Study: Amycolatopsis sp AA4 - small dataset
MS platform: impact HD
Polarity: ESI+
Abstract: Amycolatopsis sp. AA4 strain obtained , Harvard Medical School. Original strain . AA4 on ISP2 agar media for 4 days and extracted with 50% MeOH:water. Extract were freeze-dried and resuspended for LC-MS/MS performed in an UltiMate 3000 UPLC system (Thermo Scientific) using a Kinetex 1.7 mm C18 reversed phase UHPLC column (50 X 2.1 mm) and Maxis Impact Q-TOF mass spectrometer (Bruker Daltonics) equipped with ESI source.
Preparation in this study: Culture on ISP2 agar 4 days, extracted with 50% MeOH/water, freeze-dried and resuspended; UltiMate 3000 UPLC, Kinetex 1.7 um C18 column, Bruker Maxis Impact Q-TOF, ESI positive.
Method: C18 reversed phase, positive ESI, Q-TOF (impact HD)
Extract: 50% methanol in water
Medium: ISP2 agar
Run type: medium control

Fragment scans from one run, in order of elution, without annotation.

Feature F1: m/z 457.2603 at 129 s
mz | 70.0334 | 72.0490 | 84.0509 | 86.0665 | 110.0443 | 129.0775 | 185.1449 | 203.0841 | 215.1222 | 229.1391 | 245.0981 | 246.1011
norm. int. | 14 | 5 | 6 | 11 | 6 | 15 | 13 | 15 | 7 | 14 | 100 | 14

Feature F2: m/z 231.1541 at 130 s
mz | 70.0332 | 72.0491 | 84.0508 | 86.0670 | 103.0292 | 108.0170 | 116.0441 | 120.0543 | 125.0463 | 129.0765 | 136.0503 | 153.9743 | 158.0057 | 158.0733 | 171.9851 | 181.0773 | 212.0201 | 229.0500
norm. int. | 96 | 47 | 63 | 80 | 11 | 21 | 13 | 21 | 22 | 38 | 10 | 15 | 54 | 16 | 21 | 11 | 100 | 12

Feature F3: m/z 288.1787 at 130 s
mz | 70.0332 | 72.0490 | 84.0510 | 86.0664 | 110.0445 | 112.0514 | 116.0444 | 120.0543 | 129.0780 | 130.0410 | 130.0622 | 130.0798 | 132.0780 | 136.0527 | 143.0945 | 156.0567 | 170.0762 | 174.0680
norm. int. | 23 | 27 | 32 | 49 | 18 | 6 | 17 | 16 | 100 | 8 | 6 | 8 | 6 | 9 | 34 | 6 | 9 | 6

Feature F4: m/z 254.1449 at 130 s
mz | 69.0015 | 70.0329 | 72.0485 | 81.0027 | 84.0508 | 84.9989 | 86.0668 | 97.0011 | 109.0001 | 110.0448 | 120.0557 | 124.0150 | 127.0137 | 129.0771 | 145.0262 | 163.0386 | 207.0753 | 252.0988
norm. int. | 27 | 18 | 16 | 17 | 72 | 90 | 25 | 20 | 17 | 33 | 32 | 15 | 100 | 43 | 80 | 39 | 32 | 35

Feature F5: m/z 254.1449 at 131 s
mz | 69.0010 | 70.0338 | 81.0034 | 84.0505 | 84.9988 | 86.0661 | 97.0005 | 99.0157 | 109.0017 | 110.0446 | 120.0544 | 127.0139 | 129.0771 | 145.0268 | 163.0383 | 207.0746 | 208.0808 | 252.0983
norm. int. | 14 | 19 | 13 | 38 | 100 | 11 | 14 | 10 | 14 | 24 | 15 | 60 | 26 | 53 | 31 | 23 | 10 | 22

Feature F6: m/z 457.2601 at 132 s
mz | 70.0332 | 84.0506 | 86.0666 | 110.0443 | 129.0776 | 185.1455 | 203.0844 | 215.1217 | 229.1381 | 245.0979 | 246.1013
norm. int. | 14 | 5 | 11 | 4 | 14 | 13 | 11 | 7 | 7 | 100 | 13

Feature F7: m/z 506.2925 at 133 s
mz | 70.0332 | 110.0448 | 116.0440 | 120.0555 | 126.0300 | 129.0778 | 169.1125 | 195.0944 | 197.1101 | 213.1065 | 214.1092 | 263.1251 | 294.1683 | 310.1648 | 311.1677 | 407.2215 | 408.2240 | 506.2915
norm. int. | 15 | 10 | 14 | 12 | 19 | 26 | 34 | 27 | 37 | 100 | 11 | 14 | 11 | 97 | 18 | 65 | 15 | 14

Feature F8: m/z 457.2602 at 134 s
mz | 70.0335 | 72.0494 | 84.0511 | 86.0670 | 110.0447 | 120.0551 | 129.0778 | 136.0515 | 148.0381 | 183.1294 | 185.1449 | 199.0899 | 203.0842 | 215.1212 | 229.1389 | 245.0981 | 246.1016
norm. int. | 19 | 5 | 11 | 19 | 8 | 4 | 33 | 7 | 5 | 4 | 13 | 6 | 15 | 17 | 13 | 100 | 12

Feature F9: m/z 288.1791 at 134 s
mz | 70.0333 | 72.0492 | 84.0507 | 86.0666 | 110.0455 | 116.0448 | 120.0549 | 128.0828 | 129.0776 | 130.0405 | 130.0774 | 132.0769 | 136.0527 | 143.0948 | 156.0560 | 157.0755 | 170.0772 | 174.0679
norm. int. | 11 | 24 | 26 | 45 | 15 | 9 | 11 | 7 | 100 | 8 | 5 | 5 | 5 | 22 | 6 | 5 | 8 | 6

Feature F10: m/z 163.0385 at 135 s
mz | 81.0031 | 84.9983 | 91.0265 | 94.0022 | 95.0100 | 96.0193 | 103.0258 | 108.0167 | 109.0258 | 118.0401 | 120.0188 | 120.0540 | 121.0263 | 134.0357 | 135.0695 | 136.0527 | 146.0365 | 149.0230
norm. int. | 14 | 22 | 17 | 13 | 50 | 15 | 51 | 18 | 14 | 13 | 84 | 45 | 100 | 35 | 30 | 46 | 68 | 30

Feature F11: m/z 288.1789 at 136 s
mz | 70.0332 | 72.0492 | 84.0510 | 86.0670 | 110.0453 | 116.0451 | 120.0549 | 128.0823 | 129.0776 | 130.0403 | 130.0796 | 132.0769 | 136.0516 | 143.0942 | 156.0561 | 170.0764 | 174.0678 | 175.0971
norm. int. | 13 | 30 | 25 | 50 | 14 | 7 | 12 | 10 | 100 | 10 | 6 | 7 | 5 | 20 | 10 | 5 | 7 | 8

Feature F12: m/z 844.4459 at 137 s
mz | 129.0776 | 227.0866 | 230.0986 | 258.1304 | 275.1593 | 310.1298 | 328.1405 | 345.1672 | 376.2113 | 438.1937 | 456.2027 | 584.3033 | 585.2916 | 602.3138 | 603.3156 | 841.3917 | 842.4256 | 844.4443
norm. int. | 4 | 10 | 4 | 4 | 4 | 4 | 9 | 3 | 12 | 4 | 7 | 5 | 3 | 39 | 14 | 3 | 5 | 100

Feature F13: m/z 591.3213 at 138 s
mz | 86.0665 | 110.0443 | 129.0774 | 164.0859 | 203.0844 | 212.1107 | 230.1225 | 231.1273 | 248.1343 | 277.1779 | 305.1740 | 307.1899 | 325.2013 | 326.2041 | 335.1868 | 343.2131 | 353.1980 | 371.2091
norm. int. | 17 | 12 | 35 | 12 | 97 | 40 | 100 | 15 | 52 | 45 | 29 | 40 | 51 | 15 | 30 | 27 | 21 | 15

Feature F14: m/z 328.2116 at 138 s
mz | 70.0330 | 72.0489 | 84.0508 | 86.0668 | 110.0446 | 112.0598 | 116.0444 | 120.0548 | 129.0775 | 130.0615 | 136.0523 | 156.0534 | 175.0985 | 183.1302 | 185.1452 | 187.1255 | 215.1210 | 229.1386
norm. int. | 53 | 39 | 75 | 99 | 63 | 14 | 99 | 36 | 100 | 13 | 15 | 10 | 14 | 13 | 59 | 14 | 19 | 22

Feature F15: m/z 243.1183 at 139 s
mz | 70.0328 | 84.0146 | 84.0507 | 86.0667 | 96.0156 | 103.0270 | 107.0233 | 110.0445 | 112.0609 | 120.0534 | 124.0879 | 129.0426 | 129.0779 | 132.0769 | 157.0866 | 169.1129 | 211.1339 | 228.1669
norm. int. | 20 | 54 | 41 | 100 | 10 | 19 | 8 | 13 | 14 | 6 | 6 | 8 | 24 | 9 | 12 | 6 | 6 | 15

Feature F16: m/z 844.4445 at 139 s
mz | 129.0775 | 227.0865 | 230.0982 | 258.1322 | 275.1583 | 310.1290 | 328.1393 | 376.2095 | 438.1943 | 456.2044 | 584.2999 | 602.3140 | 603.3168 | 604.3146 | 841.4521 | 842.3941 | 842.4603 | 844.4442
norm. int. | 5 | 10 | 3 | 4 | 6 | 4 | 8 | 12 | 4 | 6 | 3 | 36 | 12 | 3 | 3 | 3 | 3 | 100

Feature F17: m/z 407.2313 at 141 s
mz | 84.0511 | 86.0667 | 98.9563 | 110.0441 | 120.0552 | 129.0778 | 136.0378 | 137.0401 | 164.0856 | 196.1152 | 210.0956 | 212.1112 | 212.9983 | 230.1224 | 323.1858 | 324.1895 | 353.1974 | 371.2098
norm. int. | 8 | 13 | 8 | 7 | 10 | 22 | 100 | 36 | 17 | 5 | 6 | 11 | 8 | 32 | 27 | 6 | 7 | 8

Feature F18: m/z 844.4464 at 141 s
mz | 129.0777 | 136.0379 | 227.0867 | 257.1472 | 258.1312 | 275.1580 | 310.1298 | 328.1404 | 376.2103 | 404.1265 | 438.1930 | 456.2050 | 584.3024 | 602.3152 | 603.3168 | 841.4485 | 842.4692 | 844.4450
norm. int. | 6 | 5 | 9 | 4 | 4 | 6 | 5 | 10 | 12 | 8 | 3 | 7 | 4 | 33 | 11 | 4 | 10 | 100

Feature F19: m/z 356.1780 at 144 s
mz | 70.0329 | 72.0491 | 84.0507 | 86.0669 | 110.0442 | 129.0775 | 141.0785 | 147.0895 | 156.0547 | 169.0759 | 197.1101 | 201.1053 | 221.0856 | 226.1019 | 229.1024 | 249.0833 | 267.0945 | 285.1072
norm. int. | 14 | 29 | 20 | 40 | 57 | 62 | 13 | 15 | 100 | 16 | 13 | 65 | 13 | 23 | 36 | 18 | 40 | 20

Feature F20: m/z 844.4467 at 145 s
mz | 129.0773 | 227.0867 | 230.0972 | 258.1316 | 275.1582 | 310.1292 | 328.1411 | 345.1680 | 376.2115 | 438.1931 | 456.2051 | 584.3029 | 585.2930 | 602.3145 | 603.3170 | 826.4338 | 842.4742 | 844.4459
norm. int. | 2 | 8 | 3 | 3 | 5 | 4 | 9 | 2 | 11 | 4 | 6 | 4 | 3 | 34 | 11 | 2 | 3 | 100

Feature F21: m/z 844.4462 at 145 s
mz | 86.0669 | 199.0900 | 227.0862 | 230.0977 | 257.1459 | 258.1313 | 275.1584 | 310.1287 | 328.1410 | 345.1675 | 376.2116 | 438.1933 | 456.2043 | 584.3033 | 585.2949 | 602.3138 | 603.3167 | 844.4459
norm. int. | 3 | 3 | 10 | 4 | 3 | 4 | 6 | 4 | 11 | 3 | 13 | 4 | 8 | 4 | 3 | 39 | 13 | 100

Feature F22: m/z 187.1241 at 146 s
mz | 84.0508 | 85.0544 | 86.0665 | 129.0771 | 152.1201 | 171.9847
norm. int. | 100 | 5 | 28 | 13 | 5 | 4

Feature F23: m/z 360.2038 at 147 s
mz | 70.0334 | 72.0492 | 84.0143 | 84.0509 | 86.0667 | 102.0272 | 110.0442 | 120.0546 | 129.0771 | 132.0777 | 180.0929 | 183.0928 | 197.1102 | 201.1050 | 215.1220 | 226.1027 | 229.1022 | 243.1186
norm. int. | 17 | 24 | 20 | 32 | 100 | 28 | 35 | 21 | 58 | 19 | 31 | 57 | 47 | 55 | 33 | 23 | 51 | 36

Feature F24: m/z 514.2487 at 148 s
mz | 70.0334 | 84.0508 | 86.0668 | 110.0441 | 129.0775 | 169.0764 | 187.0884 | 201.1051 | 215.1215 | 229.1028 | 229.1384 | 230.1009 | 283.1270 | 364.6685 | 365.1699 | 400.1878 | 512.2760 | 514.2505
norm. int. | 28 | 26 | 59 | 33 | 100 | 35 | 18 | 47 | 37 | 80 | 63 | 21 | 69 | 61 | 28 | 24 | 19 | 32

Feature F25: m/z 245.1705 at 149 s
mz | 70.0337 | 79.0107 | 84.0148 | 84.0514 | 86.0670 | 87.0706 | 110.0443 | 120.0554 | 129.0775 | 130.0611 | 132.0768 | 197.0906 | 197.1086 | 227.0687 | 243.0977
norm. int. | 8 | 5 | 36 | 29 | 100 | 4 | 8 | 7 | 19 | 6 | 7 | 5 | 5 | 11 | 9

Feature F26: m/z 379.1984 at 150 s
mz | 70.0333 | 72.0495 | 84.0508 | 86.0670 | 110.0443 | 114.0652 | 115.0661 | 120.0553 | 129.0778 | 136.0518 | 150.0683 | 160.0742 | 166.0651 | 198.0946 | 216.1057 | 217.1380 | 259.1510 | 295.1532
norm. int. | 15 | 17 | 22 | 29 | 34 | 100 | 9 | 28 | 42 | 11 | 14 | 10 | 13 | 10 | 29 | 11 | 31 | 16

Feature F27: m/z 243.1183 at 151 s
mz | 70.0324 | 84.0147 | 84.0511 | 86.0670 | 106.0244 | 110.0451 | 120.0557 | 129.0770 | 130.0605 | 132.0772 | 169.0553 | 172.0917 | 197.0887 | 197.1093 | 198.0849 | 227.0680
norm. int. | 9 | 77 | 25 | 100 | 5 | 5 | 4 | 10 | 4 | 18 | 5 | 4 | 13 | 8 | 8 | 5

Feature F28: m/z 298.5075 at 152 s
mz | 70.0333 | 84.0510 | 86.0667 | 120.0554 | 129.0776 | 130.0616 | 141.0788 | 147.0899 | 156.0798 | 159.0699 | 169.1125 | 170.0383 | 201.1055 | 202.1084 | 226.1383 | 244.1499 | 245.1551 | 283.0950
norm. int. | 45 | 29 | 43 | 19 | 100 | 18 | 22 | 35 | 40 | 41 | 67 | 12 | 91 | 12 | 51 | 97 | 12 | 22

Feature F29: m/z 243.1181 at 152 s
mz | 69.0380 | 70.0339 | 84.0140 | 84.0512 | 86.0669 | 103.0253 | 107.0208 | 110.0437 | 112.0599 | 120.0545 | 126.0298 | 129.0774 | 132.0764 | 149.0822 | 169.0537 | 197.0525 | 197.0874 | 215.0632
norm. int. | 5 | 10 | 31 | 36 | 100 | 4 | 6 | 11 | 5 | 11 | 5 | 28 | 9 | 5 | 12 | 8 | 13 | 7

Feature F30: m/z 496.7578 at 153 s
mz | 70.0333 | 86.0669 | 110.0446 | 129.0775 | 175.0881 | 183.1297 | 184.1336 | 211.1266 | 215.1217 | 224.0970 | 226.1390 | 230.0977 | 252.0944 | 323.1723 | 351.1687 | 381.1446 | 480.2159 | 496.7581
norm. int. | 28 | 12 | 33 | 29 | 9 | 100 | 11 | 49 | 22 | 9 | 10 | 15 | 18 | 18 | 13 | 12 | 12 | 19

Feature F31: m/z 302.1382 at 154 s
mz | 114.0287 | 116.0446 | 130.0403 | 132.0565 | 142.0417 | 144.0576 | 159.0700 | 160.0726 | 170.0392 | 285.1101
norm. int. | 8 | 7 | 13 | 36 | 8 | 10 | 100 | 9 | 20 | 4

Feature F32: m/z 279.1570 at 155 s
mz | 69.0375 | 84.0509 | 86.0668 | 87.0706 | 120.0551 | 121.0588 | 129.0778 | 166.0648
norm. int. | 7 | 6 | 100 | 5 | 71 | 5 | 5 | 14

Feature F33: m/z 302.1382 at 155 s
mz | 114.0288 | 116.0448 | 130.0406 | 132.0564 | 142.0421 | 144.0576 | 159.0699 | 160.0729 | 170.0394 | 211.0698 | 283.0953 | 285.1112
norm. int. | 8 | 7 | 14 | 37 | 9 | 11 | 100 | 9 | 19 | 4 | 4 | 5

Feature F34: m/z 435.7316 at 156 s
mz | 70.0337 | 84.0515 | 86.0669 | 110.0445 | 112.0606 | 120.0557 | 127.0252 | 129.0777 | 136.0518 | 201.1051 | 213.1074 | 225.1538 | 245.0994 | 253.1513 | 263.1253 | 288.1904 | 341.2199 | 401.2067
norm. int. | 33 | 35 | 100 | 42 | 22 | 36 | 30 | 98 | 27 | 29 | 23 | 22 | 67 | 41 | 80 | 26 | 27 | 24

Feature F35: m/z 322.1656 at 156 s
mz | 70.0333 | 72.0490 | 84.0507 | 86.0671 | 103.0275 | 110.0441 | 120.0552 | 121.0573 | 129.0776 | 130.0412 | 130.0785 | 134.0724 | 161.0856 | 166.0650 | 174.0665 | 187.1033 | 215.0991 | 216.0870
norm. int. | 12 | 20 | 24 | 10 | 7 | 20 | 84 | 6 | 100 | 7 | 9 | 11 | 10 | 20 | 18 | 12 | 10 | 8

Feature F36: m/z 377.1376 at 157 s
mz | 70.0335 | 84.0511 | 86.0671 | 110.0446 | 120.0551 | 129.0780 | 172.0663 | 198.0481 | 200.0631 | 216.0599 | 243.0724 | 244.0748 | 359.1263 | 377.1381
norm. int. | 5 | 7 | 7 | 9 | 10 | 14 | 16 | 6 | 5 | 8 | 100 | 14 | 5 | 29

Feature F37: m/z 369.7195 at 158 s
mz | 70.0331 | 84.0507 | 86.0668 | 110.0445 | 112.0594 | 120.0556 | 129.0775 | 136.0518 | 183.1300 | 211.1267 | 212.0848 | 225.1540 | 226.1401 | 242.1712 | 253.1503 | 270.0946 | 270.1703 | 287.1226
norm. int. | 46 | 34 | 37 | 26 | 11 | 20 | 100 | 24 | 43 | 20 | 14 | 23 | 10 | 14 | 11 | 13 | 14 | 28

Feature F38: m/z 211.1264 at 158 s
mz | 70.0332 | 86.0667 | 98.0321 | 114.0649 | 126.0541 | 127.0615 | 138.1041 | 139.1075 | 153.0434 | 154.0515 | 155.0569 | 155.1320 | 183.1296 | 211.1265
norm. int. | 31 | 24 | 26 | 12 | 4 | 5 | 48 | 4 | 13 | 100 | 9 | 20 | 34 | 42

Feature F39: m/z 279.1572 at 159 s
mz | 70.0333 | 84.0148 | 84.0510 | 86.0666 | 103.0272 | 110.0442 | 120.0551 | 121.0585 | 129.0768 | 130.0391 | 166.0651
norm. int. | 7 | 8 | 9 | 51 | 7 | 5 | 100 | 6 | 10 | 4 | 12

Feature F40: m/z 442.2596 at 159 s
mz | 70.0335 | 84.0512 | 86.0670 | 110.0449 | 120.0550 | 129.0777 | 185.1458 | 186.1040 | 199.0892 | 204.1162 | 215.1221 | 227.0874 | 229.1389 | 315.1565 | 332.1829 | 336.1797 | 336.6808 | 340.1791
norm. int. | 27 | 21 | 56 | 20 | 21 | 68 | 85 | 27 | 40 | 27 | 31 | 61 | 100 | 33 | 22 | 63 | 20 | 23

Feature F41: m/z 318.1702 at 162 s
mz | 84.0508 | 86.0670 | 120.0552 | 129.0773 | 130.0406 | 132.0561 | 144.0576 | 146.0373 | 159.0699 | 170.0391 | 188.0513 | 189.0555 | 205.0791
norm. int. | 4 | 30 | 5 | 5 | 4 | 5 | 11 | 34 | 11 | 5 | 100 | 9 | 10

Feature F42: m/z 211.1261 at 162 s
mz | 70.0333 | 72.0133 | 86.0664 | 98.0317 | 110.0332 | 114.0651 | 138.1036 | 139.1075 | 140.0257 | 153.0442 | 154.0512 | 155.1321 | 167.0394 | 183.1298 | 185.0517 | 194.0997 | 195.0732 | 211.1265
norm. int. | 41 | 9 | 7 | 36 | 6 | 35 | 61 | 7 | 24 | 7 | 41 | 11 | 100 | 30 | 38 | 8 | 13 | 94

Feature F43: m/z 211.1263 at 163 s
mz | 70.0335 | 72.0131 | 86.0665 | 98.0323 | 110.0337 | 114.0650 | 127.0616 | 138.1041 | 139.1076 | 140.0261 | 153.0434 | 154.0517 | 155.1320 | 167.0391 | 183.1295 | 185.0517 | 194.0982 | 211.1265
norm. int. | 54 | 14 | 6 | 34 | 7 | 39 | 8 | 67 | 6 | 6 | 6 | 41 | 9 | 23 | 34 | 9 | 8 | 100

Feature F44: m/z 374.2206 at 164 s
mz | 84.0141 | 84.0511 | 86.0668 | 102.0272 | 110.0445 | 120.0552 | 129.0411 | 129.0776 | 131.0932 | 132.0775 | 197.1101 | 198.1125 | 215.1218 | 216.0709 | 242.1346 | 243.1186 | 244.1220 | 315.1599
norm. int. | 12 | 15 | 100 | 16 | 11 | 13 | 9 | 21 | 12 | 34 | 80 | 9 | 48 | 35 | 34 | 70 | 9 | 9

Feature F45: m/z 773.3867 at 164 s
mz | 70.0334 | 84.0506 | 86.0668 | 129.0776 | 169.1132 | 197.1110 | 215.1219 | 229.1380 | 243.1178 | 244.1141 | 245.1002 | 263.1248 | 459.2188 | 530.2591 | 531.2615 | 770.4136 | 771.4111 | 773.3885
norm. int. | 23 | 22 | 25 | 74 | 39 | 31 | 40 | 63 | 22 | 100 | 20 | 22 | 39 | 44 | 20 | 46 | 50 | 86

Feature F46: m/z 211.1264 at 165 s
mz | 70.0333 | 72.0127 | 86.0667 | 98.0320 | 110.0335 | 114.0651 | 127.0616 | 138.1041 | 139.1079 | 153.0434 | 154.0514 | 155.1316 | 166.1017 | 167.0396 | 167.1346 | 183.1295 | 194.0985 | 211.1268
norm. int. | 69 | 14 | 10 | 45 | 6 | 48 | 10 | 81 | 6 | 7 | 52 | 13 | 7 | 9 | 6 | 35 | 10 | 100

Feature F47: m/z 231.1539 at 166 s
mz | 69.0382 | 70.0333 | 72.0491 | 84.0509 | 86.0670 | 87.0710 | 103.0270 | 110.0444 | 120.0542 | 130.0417 | 132.0566 | 144.0569 | 146.0374 | 149.0849 | 152.0251 | 156.0576 | 170.0407 | 184.0551
norm. int. | 12 | 13 | 67 | 14 | 100 | 11 | 11 | 13 | 21 | 27 | 18 | 17 | 17 | 19 | 13 | 17 | 19 | 12

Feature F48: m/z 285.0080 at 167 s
mz | 80.0185 | 84.0507 | 86.0670 | 92.0206 | 108.0174 | 110.0347 | 120.0545 | 129.0776 | 129.9926 | 155.9895 | 156.9927 | 211.0699 | 223.0698 | 267.0997
norm. int. | 4 | 7 | 4 | 75 | 100 | 6 | 7 | 5 | 11 | 84 | 4 | 4 | 9 | 6

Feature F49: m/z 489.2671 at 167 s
mz | 70.0331 | 84.0511 | 86.0668 | 110.0449 | 120.0555 | 126.0302 | 129.0779 | 136.0519 | 137.0547 | 159.0699 | 229.1386 | 230.1413 | 233.1130 | 261.1096 | 263.1249 | 326.1975 | 327.2008 | 489.2692
norm. int. | 31 | 12 | 18 | 11 | 11 | 9 | 32 | 93 | 9 | 9 | 100 | 15 | 53 | 28 | 9 | 76 | 15 | 8

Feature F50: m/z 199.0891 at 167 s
mz | 69.0128 | 83.0309 | 85.0101 | 97.0114 | 111.0288 | 153.0801 | 181.0567
norm. int. | 9 | 11 | 35 | 31 | 100 | 48 | 5

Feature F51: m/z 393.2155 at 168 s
mz | 72.0489 | 86.0669 | 114.0652 | 120.0553 | 128.0824 | 129.0833 | 150.0690 | 160.0757 | 164.0857 | 166.0651 | 198.0941 | 212.1114 | 216.1060 | 227.1596 | 230.1229 | 231.1544 | 273.1678 | 309.1696
norm. int. | 5 | 33 | 49 | 11 | 100 | 11 | 5 | 5 | 6 | 10 | 7 | 5 | 12 | 6 | 17 | 10 | 28 | 14

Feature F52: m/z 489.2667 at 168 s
mz | 70.0332 | 84.0510 | 86.0670 | 110.0443 | 120.0553 | 126.0302 | 129.0777 | 136.0520 | 137.0549 | 159.0704 | 229.1387 | 230.1413 | 233.1125 | 234.1155 | 261.1098 | 326.1971 | 327.2000 | 489.2658
norm. int. | 24 | 7 | 12 | 8 | 7 | 7 | 17 | 95 | 10 | 5 | 100 | 15 | 51 | 8 | 28 | 75 | 14 | 6

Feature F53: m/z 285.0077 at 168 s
mz | 65.0061 | 92.0207 | 108.0175 | 109.0213 | 110.0334 | 120.0548 | 129.9920 | 155.9894 | 185.0517 | 211.0696 | 223.0705 | 267.0996
norm. int. | 4 | 74 | 100 | 5 | 7 | 4 | 14 | 85 | 5 | 4 | 12 | 13

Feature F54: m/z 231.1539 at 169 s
mz | 70.0327 | 72.0492 | 84.0514 | 86.0668 | 109.0512 | 115.0292 | 118.0390 | 130.0406 | 132.0566 | 142.0411 | 144.0796 | 146.0354 | 155.0381 | 159.0682 | 170.0406 | 183.0333 | 188.0502 | 212.0896
norm. int. | 17 | 27 | 16 | 61 | 10 | 16 | 19 | 27 | 22 | 14 | 9 | 16 | 100 | 22 | 15 | 16 | 13 | 27

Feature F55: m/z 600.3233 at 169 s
mz | 70.0334 | 84.0511 | 86.0671 | 110.0445 | 120.0546 | 129.0775 | 183.1301 | 211.1270 | 215.1212 | 217.1022 | 229.1386 | 243.1191 | 244.1507 | 245.0984 | 279.1220 | 597.3224 | 597.3547 | 598.3483
norm. int. | 28 | 23 | 53 | 23 | 33 | 100 | 33 | 32 | 35 | 20 | 56 | 35 | 17 | 81 | 18 | 17 | 19 | 17

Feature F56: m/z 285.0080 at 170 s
mz | 65.0066 | 92.0208 | 108.0176 | 109.0203 | 110.0351 | 129.9925 | 155.9895 | 156.9922 | 223.0697 | 267.0988
norm. int. | 4 | 76 | 100 | 6 | 5 | 11 | 82 | 4 | 8 | 6

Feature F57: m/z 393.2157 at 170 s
mz | 70.0336 | 72.0493 | 84.0511 | 86.0668 | 110.0435 | 114.0652 | 120.0552 | 128.0821 | 129.0775 | 136.0519 | 150.0691 | 166.0652 | 174.0926 | 201.1056 | 216.1065 | 231.1538 | 273.1671 | 309.1689
norm. int. | 9 | 10 | 14 | 35 | 11 | 100 | 34 | 20 | 20 | 10 | 12 | 14 | 10 | 10 | 26 | 11 | 25 | 12

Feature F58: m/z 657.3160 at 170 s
mz | 86.0673 | 129.0778 | 133.0367 | 136.0510 | 183.1303 | 203.0490 | 220.0763 | 229.1386 | 256.1295 | 272.1236 | 284.1278 | 341.1526 | 364.1392 | 554.2673 | 639.3577 | 640.3613 | 647.2795 | 648.2823
norm. int. | 26 | 53 | 56 | 24 | 25 | 26 | 76 | 30 | 24 | 35 | 31 | 25 | 32 | 66 | 77 | 29 | 100 | 42

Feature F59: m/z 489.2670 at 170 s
mz | 70.0333 | 84.0510 | 86.0668 | 110.0439 | 116.0453 | 120.0554 | 129.0779 | 136.0518 | 159.0674 | 183.1300 | 201.1045 | 229.1386 | 230.1401 | 233.1128 | 261.1100 | 263.1258 | 326.1971 | 327.2018
norm. int. | 39 | 29 | 46 | 23 | 11 | 32 | 69 | 100 | 14 | 12 | 12 | 97 | 16 | 56 | 25 | 32 | 74 | 16

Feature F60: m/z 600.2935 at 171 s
mz | 86.0670 | 129.0778 | 130.0407 | 145.0384 | 193.0632 | 214.0654 | 229.1381 | 256.1304 | 272.1210 | 284.1267 | 326.1984 | 334.1696 | 341.1514 | 533.2318 | 534.2380 | 554.2661 | 555.2701 | 598.3541
norm. int. | 40 | 68 | 36 | 23 | 37 | 23 | 36 | 48 | 40 | 63 | 25 | 25 | 30 | 85 | 25 | 100 | 33 | 39
